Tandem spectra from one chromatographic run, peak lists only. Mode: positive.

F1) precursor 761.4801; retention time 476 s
m/z (Th);int
86.0961;46
125.1235;48
138.9081;41
148.1093;38
169.0783;46
177.0540;39
184.0734;612
190.9188;46
241.0659;43
285.1211;47
331.2137;50
357.2560;40
378.2138;38
387.2440;38
461.3438;57
551.3855;47
625.4297;38
664.4254;126
759.4803;74
761.4780;999

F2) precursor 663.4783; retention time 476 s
m/z (Th);int
149.1305;81
152.0619;58
162.9038;70
177.1260;69
200.1479;65
221.1430;79
229.1525;123
261.0816;71
318.1189;58
327.2748;64
337.2304;102
338.2389;55
345.2231;66
348.2908;55
351.2439;84
445.2812;70
462.2251;66
663.4766;999

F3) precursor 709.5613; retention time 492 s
m/z (Th);int
95.0872;58
97.0695;61
144.0823;65
200.1112;50
202.0844;44
243.1365;42
306.2732;50
312.1908;43
336.2794;45
349.2095;52
349.2666;74
351.1781;43
353.1987;60
353.2629;999
354.2694;156
355.1962;57
377.2627;91
379.2792;838
380.2841;118
706.4981;50
707.4936;65

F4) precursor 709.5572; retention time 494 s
m/z (Th);int
116.0719;70
120.0810;95
184.0718;46
233.1642;43
261.1581;74
263.1377;465
264.1414;57
306.2789;48
349.2092;75
349.2706;56
351.2484;41
353.2650;999
354.2675;220
376.2197;46
379.2807;941
380.2843;233
435.3574;690
436.3590;150
453.3663;248
454.3705;69
600.4356;111
601.4476;44

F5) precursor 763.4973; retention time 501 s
m/z (Th);int
89.0603;66
133.0871;66
147.0981;50
173.1226;43
174.0875;34
177.1093;35
184.0721;196
185.0727;42
195.0989;34
210.0679;34
270.1463;34
397.2709;34
405.3033;47
437.2515;44
641.4752;40
648.4449;41
666.4464;102
667.4146;35
719.4658;49
760.3986;42
761.4559;44
763.4958;999

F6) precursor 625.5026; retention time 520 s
m/z (Th);int
125.1007;39
181.1145;50
203.1075;39
231.9704;39
238.9871;45
248.9080;45
279.1965;38
279.2380;44
295.2369;37
337.1558;44
351.9658;42
413.9963;86
427.1847;39
517.3211;38
539.9333;50
539.9997;207
541.0078;47
558.0125;64
558.9973;54
622.0258;999
622.9489;51
623.0330;475

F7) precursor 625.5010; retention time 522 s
m/z (Th);int
109.1004;82
121.0903;60
135.1132;72
137.0951;46
233.2198;47
261.2122;54
262.1232;55
279.2318;77
297.2476;64
312.9429;44
329.9602;54
393.9485;52
395.9768;58
455.9883;135
457.9824;57
476.0066;59
540.0022;189
541.0071;140
541.9628;42
622.0281;999
623.0338;455
623.4492;59

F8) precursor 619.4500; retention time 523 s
m/z (Th);int
87.9972;176
135.1139;179
145.0328;182
153.0954;227
161.1311;173
243.1797;165
275.1260;190
291.8974;182
317.1998;187
331.9477;457
337.2281;221
346.7836;165
380.3097;173
393.9767;411
413.9861;210
432.2127;196
475.9874;338
477.9937;633
539.9512;199
539.9994;999
558.0220;823
619.4415;216

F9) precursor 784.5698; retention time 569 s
m/z (Th);int
115.0730;81
133.0793;110
157.1221;103
159.1342;98
166.1348;46
175.1302;156
177.0484;84
177.1099;85
184.0732;999
185.0807;106
187.1389;46
191.1242;71
205.1425;84
215.1401;85
215.1659;51
233.1752;151
262.1926;59
284.8130;53
291.1928;48
563.3701;57
605.3815;50
782.5732;137

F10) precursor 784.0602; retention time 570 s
m/z (Th);int
83.0884;110
117.0887;199
133.0870;117
147.0925;61
157.1167;83
159.1413;61
175.1286;86
176.1317;85
177.0588;108
184.0723;999
191.1297;79
215.1608;62
216.1677;73
219.1582;78
233.1730;233
234.1766;95
289.1968;82
340.2273;75
384.2991;61
389.2543;244
389.2950;68
407.3080;126

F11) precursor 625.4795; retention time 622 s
m/z (Th);int
223.0637;34
297.9845;29
393.9673;35
475.9828;28
477.9839;71
499.4667;27
539.9993;131
541.0200;41
558.0029;37
559.0181;31
622.0271;999
623.0323;296
625.4718;46

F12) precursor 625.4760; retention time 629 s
m/z (Th);int
245.1587;52
331.9562;54
370.0916;53
393.9640;54
455.9951;74
458.9638;60
475.9963;113
477.9822;130
540.0099;196
621.9517;90
622.0264;999
623.0335;375
623.9686;67
625.4734;67

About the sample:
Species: Mus musculus
Instrument: maXis
Preparation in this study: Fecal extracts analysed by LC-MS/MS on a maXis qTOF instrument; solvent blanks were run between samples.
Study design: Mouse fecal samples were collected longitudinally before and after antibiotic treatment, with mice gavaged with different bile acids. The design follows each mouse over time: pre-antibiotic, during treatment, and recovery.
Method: maXis qTOF, LC-MS/MS
Material: feces
Time: 24 hours
Treatment: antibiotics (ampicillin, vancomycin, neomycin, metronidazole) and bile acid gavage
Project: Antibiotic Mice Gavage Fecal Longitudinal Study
